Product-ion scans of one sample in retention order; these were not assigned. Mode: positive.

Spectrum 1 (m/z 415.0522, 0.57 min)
mz,intensity
86.0965,3
118.0866,2
132.1018,2
132.9584,3
158.9738,1
174.9690,100
186.9689,18
192.9794,3
198.9687,2
204.9793,3
216.9798,4
228.9792,2
234.9901,53
235.0790,3
246.9902,2
253.0010,2
276.9966,3
283.9988,2
295.0107,50
307.0112,8

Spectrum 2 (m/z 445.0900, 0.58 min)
mz,intensity
98.9753,20
116.9859,7
134.9965,3
144.9810,14
158.9967,100
162.9915,12
170.9968,3
177.0073,43
189.0071,3
205.0021,14
219.0180,98
223.0132,5
249.0282,3
265.0230,19
279.0387,30
283.0340,2
339.0600,4

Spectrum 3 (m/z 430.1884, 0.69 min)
mz,intensity
86.0967,4
118.0863,3
132.1021,4
136.0620,4
140.0016,7
140.0684,2
158.0125,8
167.9968,1
170.0487,1
176.0231,2
186.0076,14
188.0229,3
188.0597,3
189.0435,3
204.0182,20
206.0703,13
207.0544,2
222.0283,4
224.0809,12
271.0961,13
289.1071,6
299.0910,26
301.1071,2
301.1432,8
302.1271,2
317.1021,100
319.1541,51
335.1135,5
337.1644,5
430.1844,4

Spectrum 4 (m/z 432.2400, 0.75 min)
mz,intensity
86.0965,1
160.0649,2
170.0491,2
188.0233,4
188.0589,3
189.0435,6
206.0334,2
206.0699,15
207.0539,2
224.0809,14
284.1147,1
301.1068,5
301.1433,16
302.1278,4
319.1541,100
337.1649,12
342.1706,1

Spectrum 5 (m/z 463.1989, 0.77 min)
mz,intensity
128.9855,2
160.0634,2
166.8754,1
170.9969,2
188.0594,2
189.0082,3
206.0334,2
206.0698,25
216.0910,3
224.0809,22
230.0696,17
240.0915,2
242.0697,15
242.0898,1
248.0804,100
260.0807,32
262.0956,2
266.0912,16
271.0957,2
272.0807,3
278.0907,5
290.0908,2
301.1088,3
301.1433,7
302.0904,2
307.0700,2
318.9714,1
319.1190,2
319.1541,39
332.1020,2
337.1633,2
342.1739,2
350.1109,10
361.1659,3

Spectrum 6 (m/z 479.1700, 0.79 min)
mz,intensity
86.0966,7
136.0620,5
140.0683,1
186.1231,1
186.9693,9
200.0369,1
212.0371,24
246.0426,11
258.0425,100
268.1037,1
276.0531,2
314.1437,1
317.1157,3
318.0644,5
347.0664,2
348.0745,18

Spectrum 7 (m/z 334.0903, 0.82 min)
mz,intensity
86.0966,11
88.0393,2
104.9436,1
132.1017,3
143.0316,43
144.9579,2
165.8524,1
172.0414,1
200.7766,2
201.0612,2
212.0369,27
214.0510,100
230.0483,3
242.0995,2
254.0853,1
258.0425,27
290.1034,7
316.1428,1
334.0901,35

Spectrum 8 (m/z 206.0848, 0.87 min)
mz,intensity
75.0266,2
80.0499,9
82.0653,2
86.0601,17
87.0266,11
96.0443,2
98.0600,8
100.0393,8
102.0549,3
104.0530,17
112.0758,24
116.0528,5
120.0558,1
128.0708,6
129.0537,1
130.0869,2
132.0656,100
133.0318,84
141.0547,2
142.1229,2
144.1028,2
146.0274,2
146.0632,18
158.1172,1
160.0793,47
160.1224,3
162.9446,1
170.0811,1
178.0885,2
188.1280,2
198.9144,1
206.0819,81

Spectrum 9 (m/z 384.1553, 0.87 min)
mz,intensity
86.0966,2
99.9816,1
129.9546,1
132.1012,1
174.0777,6
202.0723,18
203.0527,1
212.0376,2
220.0830,22
234.0992,22
252.1091,100
258.0411,8
384.1540,31

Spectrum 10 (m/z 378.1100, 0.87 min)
mz,intensity
98.9755,1
110.9752,1
116.9860,1
128.9860,3
158.9965,1
170.0480,2
170.9967,4
186.0801,1
188.0591,3
189.0068,3
198.0796,4
204.0907,3
206.0703,22
216.0908,4
224.0809,21
230.0700,21
234.0656,3
240.0901,3
242.0700,18
248.0806,100
260.0805,31
262.0964,4
266.0909,15
272.0804,8
278.0909,5
290.0914,3
300.1186,1
302.0912,2
332.1013,3
342.1728,4
350.1129,7

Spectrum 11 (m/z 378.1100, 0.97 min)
mz,intensity
84.0438,1
98.9755,2
110.9755,1
116.9860,2
128.9858,3
170.9969,3
186.0803,11
188.0598,1
189.0073,1
198.0800,3
204.0909,16
206.0704,19
212.0609,1
216.0909,3
224.0812,16
228.0909,9
230.0702,24
234.0652,1
240.0910,2
242.0699,17
244.0858,1
246.1012,4
248.0807,100
260.0805,28
262.0964,5
266.0907,13
271.0971,1
272.0805,18
278.0919,3
290.0910,8
300.1193,4
332.1043,2
342.1319,2
342.1743,4
350.1117,5
378.1141,1

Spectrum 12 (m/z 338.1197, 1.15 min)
mz,intensity
91.0956,1
97.0284,2
143.0314,3
174.0864,11
174.1131,1
176.0660,32
182.0839,1
206.1049,1
218.0768,100
218.7739,1
232.9075,1
236.0894,1
248.0868,2
338.1208,10

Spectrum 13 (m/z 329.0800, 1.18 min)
mz,intensity
118.0863,15
139.1309,1
144.9140,1
153.0405,3
167.0318,55
185.0423,6
188.1839,1
208.8828,1
226.8941,2
264.8733,3
282.8794,1
311.0730,2
329.0845,100

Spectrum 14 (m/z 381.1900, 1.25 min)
mz,intensity
82.0702,2
85.0287,3
98.0597,2
110.0602,2
118.0862,10
136.0394,4
152.0709,2
154.0840,2
155.1181,3
164.1072,4
184.0596,6
196.0971,2
201.1236,9
219.1336,3
281.1505,2
297.1444,100
322.0223,3
327.1542,12
345.1662,12
353.4238,2
363.1751,8

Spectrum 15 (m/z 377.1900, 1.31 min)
mz,intensity
81.0337,7
178.0860,3
187.1634,2
196.0974,11
214.1083,10
215.1398,14
232.1185,3
244.1189,1
295.1626,2
323.1604,2
341.1711,100
359.1826,19
377.1928,7

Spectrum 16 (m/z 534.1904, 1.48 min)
mz,intensity
163.0824,1
176.0385,5
178.0541,3
183.0329,2
204.0335,5
222.0440,62
240.0550,26
260.3288,1
268.3034,1
351.1033,6
369.1125,100
387.1232,11

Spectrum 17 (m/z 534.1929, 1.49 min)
mz,intensity
133.0989,1
172.2231,1
176.0388,5
178.0537,2
181.0166,1
183.0317,1
204.0340,4
210.0476,1
222.0441,55
240.0545,27
347.9073,1
351.1040,3
369.1126,100
387.1238,8
403.9417,1

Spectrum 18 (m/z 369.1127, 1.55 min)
mz,intensity
120.0810,3
165.0222,1
176.0385,10
178.0544,9
183.0332,6
192.0340,3
196.0654,3
201.0434,2
204.0333,7
222.0441,100
226.0386,1
240.0546,48
351.1013,7
369.1131,53

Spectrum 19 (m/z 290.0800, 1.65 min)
mz,intensity
83.9035,4
84.9600,8
100.0078,4
102.9442,4
141.0397,34
170.0283,6
188.0684,10
192.9113,18
210.0884,10
210.9218,10
220.9039,5
230.0788,100
244.1580,4
248.9025,32
266.9103,9
272.0210,28

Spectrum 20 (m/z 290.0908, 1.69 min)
mz,intensity
84.9599,2
141.0397,19
142.0475,3
174.9007,2
187.1441,2
188.0678,7
192.9116,12
200.0678,3
210.0885,2
210.9221,2
220.9052,3
230.0791,47
246.1110,2
248.9000,18
266.9106,10
271.7129,2
272.0190,12
279.8943,2
290.0910,100

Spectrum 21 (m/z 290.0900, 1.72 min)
mz,intensity
84.9599,6
86.0969,4
138.0232,3
141.0398,38
142.0474,7
174.9006,4
181.0972,4
187.1441,6
188.0680,18
192.9112,14
200.0684,5
210.0882,4
220.9065,7
230.0791,100
238.9157,5
245.0945,4
248.9002,32
254.0764,6
266.9112,26
272.0205,14
278.7893,3

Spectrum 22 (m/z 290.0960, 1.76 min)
mz,intensity
83.0104,5
84.9599,5
86.0967,7
126.8844,4
141.0398,35
142.0476,7
174.9001,8
181.0973,6
186.0892,4
187.1444,8
188.0678,17
192.9107,19
200.0683,5
210.0890,9
210.9215,9
220.9049,13
230.0791,100
239.0034,4
239.2202,4
245.0942,7
248.8999,43
254.0792,5
266.9124,17
272.0196,18

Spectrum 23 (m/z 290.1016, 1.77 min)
mz,intensity
83.0105,3
84.9600,6
86.0966,5
105.8997,3
141.0396,39
142.0477,7
143.1177,5
168.0789,3
174.8997,5
186.0887,4
187.1441,20
188.0683,7
192.9107,19
210.0891,5
210.9219,5
215.1403,4
220.9059,5
230.0788,100
238.9157,7
245.0958,4
246.1099,4
248.9007,29
266.9109,21
272.0207,6

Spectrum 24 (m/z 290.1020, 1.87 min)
mz,intensity
84.9598,4
86.0965,7
101.0709,2
130.0246,1
141.0395,19
143.0480,2
143.1176,3
181.0976,7
183.1223,2
186.0894,2
187.1440,4
188.0677,3
192.9109,11
201.0223,2
210.0890,2
210.9215,2
220.9057,7
230.0792,48
238.9164,3
245.0956,2
248.9004,18
262.2070,1
266.9112,16
290.1018,100

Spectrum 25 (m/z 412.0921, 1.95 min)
mz,intensity
100.8757,1
154.1931,1
176.0388,1
204.0338,7
222.0441,100
240.0546,45
245.0585,1
264.0544,58
276.0544,50
278.0716,1
282.0646,8
292.1626,19
294.0650,7
306.0647,2
324.1103,1
341.0365,1
348.0787,1
366.0867,5

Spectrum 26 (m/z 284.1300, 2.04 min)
mz,intensity
81.0473,1
84.0443,1
152.0570,34
176.0822,6
178.0978,6
185.0420,2
189.2051,1
190.0967,2
194.0790,2
202.0974,27
220.1082,12
222.0876,16
224.1043,2
236.1031,6
238.1187,8
248.1034,28
256.1286,3
266.1145,11
284.1260,100

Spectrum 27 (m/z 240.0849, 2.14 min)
mz,intensity
76.0937,3
83.0105,2
142.9292,2
148.0370,60
208.0604,18
240.0846,100

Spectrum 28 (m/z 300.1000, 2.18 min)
mz,intensity
115.0366,14
125.0711,11
145.1837,7
168.0517,13
209.1286,79
250.1546,49
251.1391,12
268.1654,100
274.1245,6
282.1811,36

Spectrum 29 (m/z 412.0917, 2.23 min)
mz,intensity
105.0096,2
178.0538,2
204.0330,4
222.0441,100
240.0547,47
250.1535,3
264.0543,53
276.0541,46
278.0688,3
282.0645,11
292.1639,15
294.0645,9
329.3390,2
366.0872,4

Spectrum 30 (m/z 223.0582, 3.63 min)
mz,intensity
87.0443,2
120.0808,89
131.0496,1
137.1076,4
145.0851,7
149.0602,1
166.0864,53
177.1018,22
223.0579,100

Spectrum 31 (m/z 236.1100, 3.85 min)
mz,intensity
111.0807,2
150.0906,1
158.0966,3
159.0653,100
174.0902,1
176.1069,2
177.0554,3
178.0864,8
181.1332,10
191.1703,2
193.1336,21
218.1173,14

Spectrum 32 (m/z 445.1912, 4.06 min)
mz,intensity
81.9482,2
98.0600,3
116.0709,10
116.1294,2
129.8886,2
138.9894,2
148.0611,2
153.8880,2
182.0812,14
183.0778,3
245.1133,100
283.1287,5
307.1281,4
316.1494,3
325.1398,4

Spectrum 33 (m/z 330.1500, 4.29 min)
mz,intensity
78.9198,3
143.0313,30
168.0996,4
210.1102,67
240.1217,4
283.0354,4
294.1300,6
330.1522,100

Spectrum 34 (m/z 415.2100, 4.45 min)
mz,intensity
86.0964,3
140.0680,2
143.0317,2
154.0841,1
182.0785,10
185.0418,1
185.1650,2
203.1028,17
253.1521,21
256.1152,7
266.0986,2
277.1542,1
295.1624,19
302.1212,10
379.1836,10
415.2052,100

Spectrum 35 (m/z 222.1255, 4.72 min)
mz,intensity
80.0496,3
97.0761,5
98.0602,2
119.0492,4
126.0548,1
139.9635,1
157.9740,1
162.0660,5
162.0780,1
163.0756,8
178.0978,2
178.1230,4
192.1131,26
204.1133,100
222.1269,36

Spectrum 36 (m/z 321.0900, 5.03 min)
mz,intensity
84.9597,4
86.0966,3
98.9754,86
110.9755,5
116.9860,42
123.9107,3
128.9859,14
134.9964,23
144.9807,17
146.9960,14
157.9888,4
158.9966,38
161.0125,6
162.9916,14
170.9965,39
173.0484,4
177.0072,28
180.9899,3
189.0068,24
191.0595,15
201.0071,5
215.0592,47
219.0183,8
221.0707,4
233.0698,19
237.0283,4
237.7884,3
293.0905,43
297.1768,4
311.1006,22
321.0852,100

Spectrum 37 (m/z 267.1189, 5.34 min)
mz,intensity
118.9414,1
120.0806,6
123.0418,13
146.0599,2
166.0862,7
179.1044,26
188.0702,3
191.0677,3
192.9118,1
193.9657,1
209.0785,33
220.9063,2
221.1140,3
221.1351,3
231.0985,2
249.1098,5
267.1197,100

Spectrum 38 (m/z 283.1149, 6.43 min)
mz,intensity
93.0471,3
209.0784,100
265.0984,4
266.0996,13
283.1126,95

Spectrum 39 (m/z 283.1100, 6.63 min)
mz,intensity
100.8796,4
112.1477,4
141.1434,4
188.1600,4
204.9209,4
209.0785,51
211.0868,8
239.0813,6
248.8522,4
265.0972,6
266.1005,6
283.1101,100

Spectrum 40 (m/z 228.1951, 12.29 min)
mz,intensity
79.0544,4
81.0701,39
83.0857,42
85.0645,3
91.0543,4
93.0699,5
95.0855,100
97.0645,4
97.1012,26
100.1123,4
101.1157,11
102.1193,3
105.0698,5
107.0855,6
109.1012,58
111.0805,14
116.9517,4
118.9678,4
119.0857,14
121.1011,11
123.0804,4
123.1166,7
133.1012,19
135.1171,5
137.0960,13
147.1171,13
149.1322,5
151.1483,15
163.9405,6
163.9647,6
165.0703,4
175.1482,83
180.0811,5
182.0964,41
193.1585,32
211.1688,11

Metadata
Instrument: Q-Exactive
Preparation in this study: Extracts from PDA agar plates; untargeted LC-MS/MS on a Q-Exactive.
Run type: medium control
Medium: PDA agar
Title: Fusarium - Serratia Interaction
